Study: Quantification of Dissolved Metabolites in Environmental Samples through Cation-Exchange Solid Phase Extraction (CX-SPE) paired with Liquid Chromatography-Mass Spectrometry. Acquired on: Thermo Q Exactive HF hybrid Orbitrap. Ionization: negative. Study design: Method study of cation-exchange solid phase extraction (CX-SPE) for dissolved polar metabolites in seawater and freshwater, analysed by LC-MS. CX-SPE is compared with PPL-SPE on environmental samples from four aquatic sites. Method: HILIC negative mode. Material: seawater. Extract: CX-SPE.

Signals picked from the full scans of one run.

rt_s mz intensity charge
556 270.899 5.7e4 -
556 290.906 3.9e4 -
557 287.912 1.7e5 -
557 364.890 1.2e5 -
557 93.044 1.2e5 -
557 268.902 1.1e5 -
557 366.887 6.1e4 -
558 212.928 7.9e4 -
558 312.909 5.3e4 -
558 174.078 4.9e4 -
558 160.062 4.4e4 -
558 92.032 4.3e4 -
558 224.013 2.6e5 1
558 134.894 2.5e5 -
558 171.831 1.9e5 -
558 177.981 1.0e5 -
558 304.016 8.1e4 -
558 259.936 7.3e4 -
558 76.958 7.0e4 -
558 336.899 6.8e4 -
558 289.909 6.6e4 -
558 173.828 5.9e4 -
558 417.180 4.6e4 -
558 114.055 3.8e4 -
558 72.942 3.8e4 -
559 74.961 1.7e5 -
559 211.931 1.1e5 1
559 130.956 5.7e4 -
559 306.013 5.0e4 -
559 70.945 4.8e4 -
559 223.029 4.6e4 -
559 128.998 4.1e4 -
560 167.836 2.8e5 -
560 140.071 2.1e5 -
560 134.864 1.9e5 -
561 257.939 1.8e5 -
561 121.099 1.4e5 -
561 136.891 8.6e4 -
561 136.862 8.1e4 -
561 329.125 6.8e4 -
561 120.093 4.2e4 -
562 156.056 3.8e4 -
563 107.037 3.6e4 -
563 243.100 3.6e4 -
564 122.035 1.6e5 -
564 120.019 4.3e4 -
564 150.030 4.0e4 -
564 215.010 4.0e4 -
565 173.035 3.9e4 -
566 110.975 1.3e5 -
566 212.131 5.5e4 -
566 82.960 3.7e4 -
567 119.946 7.5e4 -
567 61.027 5.0e4 -
567 94.963 4.5e4 -
568 167.053 1.4e5 -
568 61.017 1.1e5 -
568 212.018 7.3e4 -
569 378.146 4.1e4 -
571 355.098 8.4e4 -
572 212.133 6.5e4 -
572 162.030 4.0e4 -
573 141.000 1.5e5 -
574 66.009 1.5e5 -
574 473.283 4.5e4 -
574 84.027 4.3e4 -
576 381.204 6.3e4 -
576 61.027 5.6e4 -
577 114.935 1.6e5 -
577 99.044 5.3e4 -
578 98.971 8.1e4 -
579 124.051 1.3e5 -
579 179.034 1.1e5 -
579 176.949 5.2e4 -
579 135.044 5.1e4 -
579 150.030 4.2e4 -
580 136.991 5.4e4 -
580 97.975 4.6e4 -
583 143.034 1.2e5 -
585 167.053 8.7e4 -
586 118.014 7.5e4 -
586 227.111 5.8e4 -
586 366.035 3.6e4 -
587 61.001 2.5e5 -
588 61.998 6.4e4 -
588 172.000 4.6e4 -
588 84.990 3.5e4 -
589 78.966 2.1e5 -
589 149.046 1.2e5 -
589 212.130 6.7e4 -
589 191.056 5.2e4 -
590 337.907 1.7e5 -
590 138.981 6.3e4 -
590 127.025 5.5e4 -
591 141.000 1.3e5 -
591 120.019 3.9e4 -
591 193.073 3.6e4 -
592 82.029 2.8e5 -
592 122.967 2.1e5 -
592 191.093 4.9e4 -
